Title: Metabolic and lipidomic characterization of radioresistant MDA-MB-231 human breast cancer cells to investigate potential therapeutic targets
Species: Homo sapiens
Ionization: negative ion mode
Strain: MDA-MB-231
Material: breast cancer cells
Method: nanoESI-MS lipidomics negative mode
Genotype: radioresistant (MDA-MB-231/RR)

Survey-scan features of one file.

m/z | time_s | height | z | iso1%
758.6 | 18 | 3.9e3 | - | -
1067.6 | 18 | 3.9e3 | - | -
719.6 | 18 | 4.2e3 | - | -
589.8 | 18 | 3.8e3 | - | -
810.2 | 18 | 3.4e3 | 1 | 80
576.1 | 18 | 4.2e3 | - | -
632.9 | 18 | 3.5e3 | - | -
552.3 | 18 | 3.5e3 | - | -
773.6 | 18 | 3.3e3 | - | -
835.2 | 18 | 3.1e3 | - | -
1039.0 | 18 | 3.1e3 | - | -
811.4 | 18 | 3.0e3 | - | -
863.6 | 19 | 5.3e3 | - | -
633.9 | 19 | 3.4e3 | - | -
591.2 | 19 | 3.4e3 | - | -
818.4 | 19 | 6.8e3 | 1 | 58
592.1 | 19 | 5.7e3 | - | -
556.9 | 19 | 5.4e3 | - | -
624.0 | 19 | 3.9e3 | - | -
626.2 | 19 | 3.5e3 | - | -
1061.4 | 19 | 3.0e3 | - | -
761.3 | 19 | 6.1e3 | - | -
612.2 | 19 | 5.8e3 | - | -
790.4 | 19 | 5.7e3 | - | -
557.1 | 19 | 5.0e3 | - | -
606.1 | 19 | 3.5e3 | - | -
776.5 | 19 | 3.2e3 | - | -
812.6 | 19 | 2.7e3 | - | -
721.6 | 19 | 3.7e3 | - | -
539.6 | 19 | 3.6e3 | - | -
533.4 | 19 | 2.7e3 | - | -
596.1 | 19 | 6.6e3 | - | -
820.5 | 19 | 3.0e3 | - | -
834.4 | 19 | 4.0e3 | - | -
806.4 | 19 | 3.8e3 | - | -
637.9 | 19 | 3.3e3 | - | -
774.6 | 19 | 3.4e3 | - | -
581.8 | 19 | 3.0e3 | - | -
836.7 | 19 | 2.9e3 | - | -
1087.6 | 19 | 2.8e3 | - | -
750.5 | 20 | 4.3e3 | - | -
1030.4 | 20 | 3.6e3 | 1 | 59
835.9 | 20 | 3.3e3 | - | -
865.6 | 20 | 3.0e3 | - | -
607.0 | 20 | 6.1e3 | - | -
558.0 | 20 | 4.6e3 | - | -
614.0 | 20 | 4.5e3 | - | -
598.4 | 20 | 2.9e3 | - | -
835.6 | 20 | 4.9e3 | - | -
617.0 | 20 | 4.3e3 | - | -
534.5 | 20 | 4.0e3 | - | -
1065.0 | 20 | 3.8e3 | - | -
722.6 | 20 | 3.5e3 | - | -
1036.4 | 20 | 3.4e3 | - | -
642.2 | 20 | 3.3e3 | - | -
642.3 | 20 | 3.3e3 | - | -
1062.5 | 20 | 3.1e3 | - | -
746.5 | 20 | 2.8e3 | - | -
606.6 | 20 | 6.1e3 | - | -
587.9 | 20 | 5.1e3 | - | -
632.9 | 20 | 4.5e3 | - | -
550.5 | 20 | 3.7e3 | - | -
631.4 | 20 | 3.0e3 | - | -
818.4 | 20 | 6.1e3 | - | -
600.2 | 20 | 4.2e3 | - | -
1040.4 | 20 | 3.6e3 | - | -
1061.8 | 20 | 3.2e3 | 1 | 97
509.2 | 20 | 4.5e3 | - | -
836.5 | 20 | 3.5e3 | - | -
832.4 | 20 | 3.2e3 | - | -
630.8 | 20 | 3.1e3 | - | -
599.5 | 20 | 3.0e3 | - | -
817.8 | 20 | 2.7e3 | - | -
886.8 | 20 | 5.2e3 | - | -
595.6 | 20 | 4.6e3 | - | -
749.6 | 20 | 3.9e3 | - | -
766.5 | 20 | 3.4e3 | - | -
484.2 | 20 | 2.8e3 | - | -
607.3 | 21 | 5.0e3 | - | -
557.0 | 21 | 4.9e3 | - | -
557.9 | 21 | 4.2e3 | - | -
617.3 | 21 | 3.6e3 | - | -
805.5 | 21 | 3.4e3 | - | -
634.7 | 21 | 2.9e3 | - | -
1088.8 | 21 | 2.8e3 | - | -
819.4 | 21 | 4.9e3 | - | -
560.0 | 21 | 4.4e3 | - | -
550.1 | 21 | 4.3e3 | - | -
593.3 | 21 | 4.0e3 | - | -
1063.0 | 21 | 3.4e3 | - | -
1070.2 | 21 | 2.9e3 | - | -
721.6 | 21 | 3.6e3 | - | -
883.6 | 21 | 3.5e3 | - | -
1040.5 | 21 | 3.4e3 | 1 | 103
1013.3 | 21 | 3.0e3 | - | -
595.2 | 21 | 6.3e3 | - | -
539.0 | 21 | 5.9e3 | - | -
613.9 | 21 | 5.4e3 | 1 | 61
581.1 | 21 | 4.4e3 | - | -
750.6 | 21 | 4.3e3 | - | -
577.6 | 21 | 3.9e3 | - | -
588.8 | 21 | 3.8e3 | - | -
540.1 | 21 | 3.8e3 | - | -
742.6 | 21 | 3.3e3 | - | -
569.1 | 21 | 3.2e3 | - | -
597.7 | 21 | 4.2e3 | - | -
591.1 | 21 | 3.4e3 | - | -
640.4 | 21 | 3.3e3 | - | -
718.3 | 21 | 2.9e3 | - | -
566.7 | 21 | 5.1e3 | - | -
580.2 | 21 | 4.9e3 | - | -
810.5 | 21 | 4.5e3 | - | -
719.7 | 21 | 3.8e3 | - | -
1066.1 | 21 | 3.6e3 | 1 | 94
596.3 | 21 | 6.6e3 | - | -
598.2 | 21 | 4.1e3 | - | -
744.6 | 21 | 3.2e3 | - | -
614.6 | 21 | 3.0e3 | - | -
606.0 | 21 | 2.8e3 | - | -
716.6 | 21 | 2.8e3 | - | -
635.3 | 21 | 2.7e3 | - | -
582.7 | 21 | 5.9e3 | - | -
766.5 | 21 | 3.9e3 | - | -
809.5 | 21 | 3.7e3 | - | -
1060.3 | 21 | 2.9e3 | - | -
1055.2 | 21 | 2.8e3 | 1 | 68
611.0 | 22 | 6.8e3 | - | -
568.2 | 22 | 6.0e3 | - | -
576.2 | 22 | 5.2e3 | - | -
534.4 | 22 | 5.1e3 | - | -
861.5 | 22 | 3.6e3 | - | -
887.3 | 22 | 3.2e3 | - | -
1069.0 | 22 | 3.2e3 | - | -
593.3 | 22 | 3.8e3 | - | -
534.2 | 22 | 3.3e3 | - | -
864.7 | 22 | 2.9e3 | - | -
792.5 | 22 | 2.8e3 | - | -
590.2 | 22 | 5.0e3 | - | -
831.5 | 22 | 3.8e3 | 1 | 69
1041.7 | 22 | 3.1e3 | - | -
785.1 | 22 | 4.6e3 | - | -
626.1 | 22 | 3.6e3 | - | -
509.4 | 22 | 3.4e3 | - | -
784.0 | 22 | 3.4e3 | - | -
635.1 | 22 | 2.9e3 | - | -
820.4 | 22 | 2.8e3 | - | -
774.5 | 22 | 4.3e3 | - | -
600.0 | 22 | 4.2e3 | - | -
552.5 | 22 | 3.6e3 | - | -
750.5 | 22 | 3.5e3 | - | -
640.1 | 22 | 3.5e3 | - | -
580.6 | 22 | 3.4e3 | - | -
605.1 | 22 | 2.9e3 | - | -
612.1 | 22 | 6.1e3 | - | -
785.2 | 22 | 6.3e3 | - | -
863.6 | 22 | 5.7e3 | - | -
588.0 | 22 | 4.8e3 | - | -
791.4 | 22 | 3.1e3 | - | -
570.2 | 22 | 2.9e3 | - | -
886.6 | 22 | 5.9e3 | - | -
805.5 | 22 | 4.1e3 | - | -
1067.1 | 22 | 4.0e3 | - | -
593.5 | 22 | 3.9e3 | - | -
790.7 | 22 | 3.6e3 | - | -
1087.4 | 22 | 2.8e3 | - | -
838.5 | 22 | 2.8e3 | - | -
1039.8 | 22 | 2.8e3 | - | -
567.2 | 23 | 5.4e3 | - | -
809.7 | 23 | 4.3e3 | - | -
509.1 | 23 | 4.2e3 | - | -
888.7 | 23 | 3.7e3 | - | -
607.0 | 23 | 6.1e3 | - | -
1064.5 | 23 | 3.3e3 | - | -
804.5 | 23 | 2.9e3 | - | -
817.9 | 23 | 2.7e3 | 1 | 80
807.8 | 23 | 6.2e3 | - | -
610.6 | 23 | 5.8e3 | - | -
592.2 | 23 | 5.3e3 | - | -
538.1 | 23 | 4.9e3 | - | -
761.7 | 23 | 4.8e3 | - | -
835.6 | 23 | 4.7e3 | - | -
508.8 | 23 | 3.7e3 | - | -
718.5 | 23 | 6.0e3 | - | -
599.8 | 23 | 4.0e3 | - | -
1066.7 | 23 | 3.3e3 | - | -
1086.3 | 23 | 2.8e3 | - | -
1051.5 | 23 | 2.7e3 | 1 | 72
612.9 | 23 | 5.4e3 | - | -
775.6 | 23 | 4.3e3 | - | -
557.5 | 23 | 4.0e3 | - | -
630.9 | 23 | 4.0e3 | - | -
631.1 | 23 | 3.8e3 | - | -
1014.6 | 23 | 3.4e3 | 1 | 51
1038.4 | 23 | 3.0e3 | - | -
864.5 | 23 | 2.9e3 | - | -
1086.9 | 23 | 2.7e3 | - | -
539.0 | 23 | 5.9e3 | - | -
819.5 | 23 | 4.9e3 | - | -
559.7 | 23 | 4.6e3 | - | -
556.9 | 23 | 4.5e3 | - | -
745.9 | 23 | 2.9e3 | - | -
1044.3 | 23 | 2.8e3 | - | -
578.1 | 23 | 6.6e3 | - | -
560.7 | 23 | 6.1e3 | - | -
775.8 | 23 | 3.8e3 | - | -
719.6 | 23 | 3.8e3 | - | -
835.0 | 23 | 3.0e3 | - | -
1069.0 | 23 | 2.8e3 | - | -
750.6 | 23 | 4.1e3 | 1 | 48
747.0 | 23 | 3.2e3 | - | -
549.4 | 23 | 3.1e3 | - | -
884.5 | 23 | 2.8e3 | - | -
790.4 | 24 | 5.5e3 | - | -
776.6 | 24 | 4.1e3 | - | -
1040.6 | 24 | 4.0e3 | - | -
1068.3 | 24 | 3.9e3 | 1 | 65
1062.1 | 24 | 3.8e3 | - | -
533.2 | 24 | 3.3e3 | - | -
773.6 | 24 | 2.9e3 | - | -
536.3 | 24 | 5.8e3 | - | -
718.6 | 24 | 5.6e3 | - | -
834.3 | 24 | 4.2e3 | - | -
766.5 | 24 | 3.3e3 | 1 | 77
1064.2 | 24 | 3.1e3 | - | -
765.2 | 24 | 2.8e3 | - | -
746.6 | 24 | 3.1e3 | - | -
597.2 | 24 | 4.7e3 | - | -
759.0 | 24 | 4.2e3 | - | -
630.3 | 24 | 3.2e3 | - | -
764.3 | 24 | 2.7e3 | - | -
595.7 | 24 | 5.1e3 | - | -
806.8 | 24 | 4.4e3 | - | -
581.8 | 24 | 3.9e3 | - | -
605.9 | 24 | 3.0e3 | - | -
636.2 | 24 | 2.9e3 | - | -
532.8 | 24 | 2.7e3 | - | -
610.5 | 24 | 6.4e3 | - | -
1065.3 | 24 | 2.9e3 | - | -
639.1 | 24 | 2.8e3 | - | -
567.9 | 24 | 4.5e3 | - | -
776.5 | 24 | 3.6e3 | - | -
836.5 | 24 | 3.5e3 | - | -
791.5 | 24 | 3.1e3 | - | -
830.4 | 24 | 2.9e3 | - | -
618.0 | 25 | 3.7e3 | - | -
834.7 | 25 | 3.6e3 | - | -
538.1 | 25 | 5.4e3 | - | -
633.0 | 25 | 4.1e3 | - | -
589.7 | 25 | 3.9e3 | - | -
784.1 | 25 | 3.9e3 | - | -
693.5 | 25 | 3.4e3 | - | -
631.3 | 25 | 3.2e3 | - | -
507.2 | 25 | 2.9e3 | - | -
820.4 | 25 | 2.8e3 | - | -
630.1 | 25 | 3.5e3 | - | -
831.5 | 25 | 3.4e3 | - | -
593.5 | 25 | 3.4e3 | - | -
510.2 | 25 | 2.8e3 | - | -
1065.2 | 25 | 3.5e3 | - | -
539.1 | 25 | 5.7e3 | - | -
606.7 | 25 | 5.5e3 | - | -
590.2 | 25 | 5.2e3 | - | -
615.2 | 25 | 3.9e3 | - | -
1040.7 | 25 | 3.4e3 | - | -
1088.8 | 25 | 3.1e3 | - | -
868.6 | 25 | 2.8e3 | - | -
595.2 | 25 | 6.1e3 | - | -
559.2 | 25 | 5.6e3 | - | -
609.6 | 25 | 4.6e3 | - | -
552.2 | 25 | 4.2e3 | - | -
762.4 | 25 | 3.8e3 | - | -
641.7 | 25 | 3.5e3 | - | -
550.6 | 25 | 3.3e3 | - | -
617.5 | 25 | 3.3e3 | - | -
742.5 | 25 | 3.2e3 | 1 | 49
1086.5 | 25 | 2.9e3 | - | -
610.6 | 25 | 6.3e3 | - | -
614.1 | 25 | 5.7e3 | - | -
748.8 | 25 | 5.5e3 | - | -
721.6 | 25 | 3.4e3 | - | -
592.3 | 25 | 5.0e3 | - | -
863.6 | 25 | 4.6e3 | - | -
835.5 | 25 | 4.1e3 | - | -
1038.2 | 25 | 3.8e3 | - | -
719.6 | 25 | 3.8e3 | - | -
790.8 | 25 | 3.6e3 | - | -
1068.3 | 25 | 3.5e3 | - | -
833.3 | 25 | 3.5e3 | - | -
1067.9 | 25 | 3.4e3 | - | -
1089.6 | 25 | 3.2e3 | 1 | 57
1072.7 | 25 | 2.9e3 | 1 | 68
762.3 | 26 | 3.6e3 | - | -
861.6 | 26 | 3.6e3 | - | -
1059.1 | 26 | 2.8e3 | - | -
889.5 | 26 | 2.7e3 | - | -
577.5 | 26 | 4.3e3 | - | -
1042.7 | 26 | 4.0e3 | - | -
809.5 | 26 | 3.9e3 | - | -
1041.4 | 26 | 3.6e3 | - | -
816.4 | 26 | 3.2e3 | 1 | 80
569.2 | 26 | 2.9e3 | - | -
590.4 | 26 | 3.8e3 | - | -
719.9 | 26 | 3.1e3 | - | -
775.3 | 26 | 2.9e3 | - | -
551.1 | 26 | 4.6e3 | - | -
805.4 | 26 | 4.2e3 | 1 | 74
750.5 | 26 | 3.8e3 | - | -
1066.5 | 26 | 3.7e3 | - | -
589.9 | 26 | 3.7e3 | - | -
592.9 | 26 | 3.6e3 | - | -
792.4 | 26 | 3.5e3 | - | -
628.3 | 26 | 3.4e3 | 1 | 45
774.5 | 26 | 3.4e3 | - | -
579.1 | 26 | 3.4e3 | - | -
722.5 | 26 | 3.3e3 | - | -
720.6 | 26 | 2.7e3 | - | -
511.1 | 26 | 4.6e3 | - | -
776.5 | 26 | 4.4e3 | 1 | 55
622.4 | 26 | 3.0e3 | - | -
535.8 | 26 | 5.1e3 | - | -
844.4 | 26 | 3.0e3 | 1 | 71
568.2 | 26 | 6.4e3 | - | -
836.5 | 26 | 4.9e3 | 1 | 51
761.6 | 26 | 4.7e3 | - | -
581.9 | 26 | 4.5e3 | - | -
599.9 | 26 | 4.2e3 | - | -
593.2 | 26 | 4.0e3 | - | -
509.4 | 26 | 3.9e3 | - | -
626.1 | 26 | 3.8e3 | - | -
693.6 | 26 | 3.2e3 | - | -
624.1 | 26 | 3.2e3 | - | -
598.8 | 26 | 3.0e3 | - | -
819.7 | 26 | 2.9e3 | 1 | 83
535.9 | 26 | 6.9e3 | - | -
565.7 | 26 | 6.5e3 | - | -
774.4 | 26 | 3.2e3 | - | -
591.3 | 26 | 3.2e3 | - | -
561.1 | 27 | 6.9e3 | - | -
596.0 | 27 | 6.6e3 | - | -
539.3 | 27 | 4.9e3 | - | -
597.4 | 27 | 4.2e3 | - | -
888.7 | 27 | 4.0e3 | - | -
580.1 | 27 | 5.3e3 | - | -
633.1 | 27 | 3.9e3 | - | -
887.3 | 27 | 3.3e3 | - | -
816.4 | 27 | 3.0e3 | - | -
773.6 | 27 | 2.9e3 | - | -
1087.6 | 27 | 2.8e3 | - | -
638.1 | 27 | 2.8e3 | - | -
608.1 | 27 | 6.8e3 | - | -
582.4 | 27 | 6.5e3 | - | -
575.9 | 27 | 4.1e3 | - | -
613.7 | 27 | 3.9e3 | - | -
577.1 | 27 | 3.7e3 | - | -
773.5 | 27 | 3.1e3 | - | -
634.0 | 27 | 3.0e3 | - | -
785.2 | 27 | 6.7e3 | - | -
609.6 | 27 | 4.9e3 | - | -
632.5 | 27 | 4.1e3 | - | -
791.5 | 27 | 4.0e3 | 1 | 72
1065.4 | 27 | 2.8e3 | - | -
612.2 | 27 | 6.2e3 | - | -
761.0 | 27 | 6.1e3 | - | -
632.1 | 27 | 5.1e3 | - | -
1042.4 | 27 | 3.7e3 | 1 | 79
804.5 | 27 | 3.2e3 | - | -
1042.8 | 27 | 3.0e3 | 1 | 99
864.6 | 27 | 2.9e3 | - | -
1081.7 | 27 | 2.9e3 | - | -
558.8 | 27 | 6.8e3 | - | -
759.7 | 27 | 5.1e3 | - | -
758.2 | 27 | 4.8e3 | 1 | 72
567.5 | 27 | 3.9e3 | - | -
835.5 | 27 | 3.6e3 | - | -
744.6 | 27 | 2.9e3 | 1 | 76
533.2 | 27 | 2.8e3 | - | -
864.6 | 27 | 2.7e3 | - | -
789.2 | 27 | 6.8e3 | - | -
606.9 | 27 | 6.4e3 | - | -
748.3 | 27 | 5.0e3 | - | -
591.9 | 27 | 4.9e3 | - | -
577.1 | 27 | 3.8e3 | - | -
550.5 | 27 | 3.3e3 | - | -
1088.2 | 27 | 2.9e3 | - | -
1060.9 | 27 | 2.8e3 | - | -
579.3 | 27 | 4.6e3 | - | -
556.4 | 27 | 3.2e3 | - | -
861.6 | 28 | 4.6e3 | - | -
551.2 | 28 | 3.6e3 | - | -
588.8 | 28 | 3.4e3 | - | -
721.5 | 28 | 3.0e3 | - | -
1057.7 | 28 | 2.8e3 | - | -
558.2 | 28 | 4.3e3 | - | -
534.3 | 28 | 3.7e3 | - | -
601.1 | 28 | 3.1e3 | - | -
1060.1 | 28 | 3.0e3 | 1 | 83
1088.4 | 28 | 3.0e3 | - | -
816.4 | 28 | 2.9e3 | - | -
619.1 | 28 | 2.7e3 | - | -
566.7 | 28 | 4.8e3 | - | -
